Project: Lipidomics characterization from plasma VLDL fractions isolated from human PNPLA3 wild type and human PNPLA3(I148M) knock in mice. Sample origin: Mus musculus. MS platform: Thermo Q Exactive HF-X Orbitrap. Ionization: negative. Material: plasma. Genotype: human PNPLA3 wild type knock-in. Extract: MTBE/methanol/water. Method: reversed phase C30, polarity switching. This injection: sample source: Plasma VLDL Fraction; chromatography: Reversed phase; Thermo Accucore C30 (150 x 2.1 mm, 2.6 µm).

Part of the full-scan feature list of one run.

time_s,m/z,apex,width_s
750,424.8890,6.4e4,9
751,514.8942,7.7e4,13
752,235.9192,8.7e4,14
752,247.9837,7.3e4,4
753,339.9046,1.3e5,34
753,227.0280,6.1e4,7
753,600.9197,5.8e4,9
754,642.8077,9.4e4,37
754,658.8200,8.2e4,36
754,920.9528,6.7e4,11
755,894.5501,1.5e5,9
755,386.1303,6.9e4,8
756,346.9975,8.5e4,36
756,311.1691,7.9e4,43
756,358.0866,7.7e4,14
757,576.8827,7.3e4,18
758,249.9637,1.4e5,5
758,372.1272,7.9e4,4
758,554.9389,7.4e4,10
758,586.8377,5.9e4,6
758,231.1104,5.5e4,9
759,249.0098,1.8e5,9
759,636.8777,6.7e4,12
759,231.0482,6.6e4,35
760,224.9632,1.5e5,45
761,249.9639,1.3e5,7
761,278.1111,8.2e4,30
762,232.9319,2.1e5,6
762,257.9395,1.9e5,41
762,207.9310,1.9e5,7
762,299.9194,1.7e5,5
762,250.9807,1.4e5,45
763,562.8750,1.8e5,11
763,314.9095,1.4e5,15
763,793.6302,6.5e4,9
763,202.9178,6.4e4,33
763,492.8562,6.3e4,14
763,228.9828,6.0e4,10
763,239.0672,5.7e4,12
764,331.9733,1.1e5,24
764,344.0910,8.0e4,19
764,403.0937,7.3e4,19
764,850.5629,7.1e4,8
764,840.9471,6.6e4,22
764,209.1542,6.6e4,13
764,499.4363,6.6e4,10
764,331.1130,6.1e4,10
766,649.5540,1.3e5,22
766,315.0820,8.2e4,17
767,249.9638,1.4e5,4
767,616.8704,8.9e4,19
767,508.8936,7.5e4,23
767,602.8541,6.8e4,22
768,610.8431,1.2e5,19
768,248.9281,8.9e4,8
768,756.9459,7.5e4,26
768,372.1270,6.0e4,12
768,221.0821,5.7e4,5
769,249.1197,8.1e4,27
769,527.4677,7.0e4,9
769,200.6456,6.9e4,8
769,200.6407,6.6e4,9
769,742.5426,6.4e4,10
770,871.5533,1.6e5,9
770,249.0144,8.6e4,8
771,386.1300,7.5e4,14
771,556.8721,6.4e4,17
772,249.9638,1.1e5,4
772,938.5372,8.7e4,7
772,542.8542,6.0e4,11
772,342.0535,9.2e4,13
772,573.8919,7.2e4,9
772,586.8377,7.0e4,14
772,358.0864,6.7e4,13
773,738.5100,1.3e5,7
773,284.9429,6.6e4,28
773,249.2197,6.5e4,11
773,690.9560,5.9e4,20
774,249.0234,1.3e5,47
775,701.5859,7.2e4,25
776,249.9637,1.1e5,6
776,248.8269,9.7e4,11
776,290.1196,7.0e4,16
776,357.1527,6.9e4,9
776,840.9476,6.0e4,5
777,212.9649,6.7e4,13
777,638.8139,5.7e4,6
778,239.9028,6.0e4,19
779,764.5252,1.4e5,7
779,249.1163,8.6e4,4
780,452.9236,1.4e5,12
780,399.9600,6.1e4,12
781,224.9618,1.4e5,36
781,247.7948,8.4e4,75
781,259.9360,7.9e4,7
781,262.9896,7.3e4,21
781,384.9485,6.8e4,14
781,743.5960,5.7e4,5
781,762.6036,5.5e4,13
782,299.9192,8.5e4,17
782,304.9145,8.2e4,8
782,232.9321,6.1e4,8
782,316.9484,2.2e5,18
782,514.8941,9.9e4,22
782,353.9550,9.5e4,8
783,446.9065,1.6e5,17
783,280.0900,8.7e4,20
783,294.9539,8.2e4,22
783,467.9487,8.0e4,10
784,249.9639,1.4e5,6
784,372.1274,1.1e5,4
785,735.5826,7.4e4,18
786,236.9292,9.9e4,6
786,200.9191,8.0e4,58
786,397.3690,7.4e4,21
787,315.0820,7.4e4,5
788,934.5844,1.9e5,13
788,552.9429,1.4e5,20
788,248.9365,1.4e5,10
788,276.1040,9.5e4,8
788,315.1035,7.3e4,4
788,343.1741,7.1e4,6
789,466.9450,1.7e5,11
789,224.9653,1.4e5,16
789,427.1564,1.0e5,19
789,616.8708,1.0e5,37
789,480.9611,9.9e4,15
789,506.8732,9.2e4,15
789,527.4675,1.6e5,10
789,357.1528,9.3e4,18
789,798.0069,8.5e4,9
789,1063.5402,7.8e4,4
789,517.9222,7.0e4,13
789,325.1847,6.0e4,17
789,632.8841,6.0e4,18
790,472.9361,2.1e5,12
790,490.8587,1.7e5,4
790,709.6486,1.5e5,12
790,253.1447,1.5e5,17
790,772.9596,1.5e5,10
790,472.9110,1.3e5,10
790,555.4989,1.1e5,11
790,794.9528,8.9e4,13
791,359.1084,2.3e5,29
791,770.9624,1.7e5,14
791,797.1877,1.6e5,8
791,1001.5690,1.6e5,14
791,508.8943,1.6e5,10
791,248.7298,1.6e5,25
791,556.8710,1.5e5,6
791,456.8979,1.4e5,12
791,911.5872,1.4e5,9
791,795.5932,1.3e5,10
791,460.8923,1.3e5,11
791,864.5872,1.3e5,12
791,588.8360,1.2e5,19
791,427.9719,1.1e5,15
791,534.8670,1.1e5,10
791,494.8531,1.1e5,13
791,532.9319,9.7e4,11
791,508.8690,9.1e4,10
791,411.3851,9.0e4,29
791,304.1267,8.7e4,11
791,948.6049,8.6e4,19
791,454.9009,8.3e4,9
791,329.1584,8.0e4,10
791,935.5868,7.6e4,8
791,424.9338,6.8e4,11
791,236.9296,6.7e4,8
791,428.9641,6.6e4,8
791,500.4402,6.5e4,8
791,341.1582,6.5e4,5
792,500.9067,2.1e5,14
792,688.9588,1.7e5,17
792,486.9524,1.4e5,12
792,586.8384,1.3e5,13
792,995.5518,1.3e5,12
792,590.8330,1.1e5,13
792,572.8227,1.1e5,12
792,216.1179,9.2e4,23
792,798.0434,8.2e4,4
792,341.1085,7.1e4,15
792,540.8362,6.9e4,7
792,231.1102,6.9e4,15
793,201.0989,1.8e5,23
793,536.9297,1.8e5,22
793,793.6309,1.5e5,18
793,249.2141,1.2e5,14
793,548.8833,1.1e5,17
793,528.4708,9.0e4,9
793,855.5648,8.7e4,12
793,218.0781,8.7e4,27
793,564.8956,8.4e4,10
793,566.8931,8.2e4,10
793,236.1057,8.1e4,13
793,521.9160,7.9e4,14
793,507.9013,7.7e4,7
793,221.1542,6.7e4,7
793,422.9365,6.5e4,12
793,570.8255,6.2e4,8
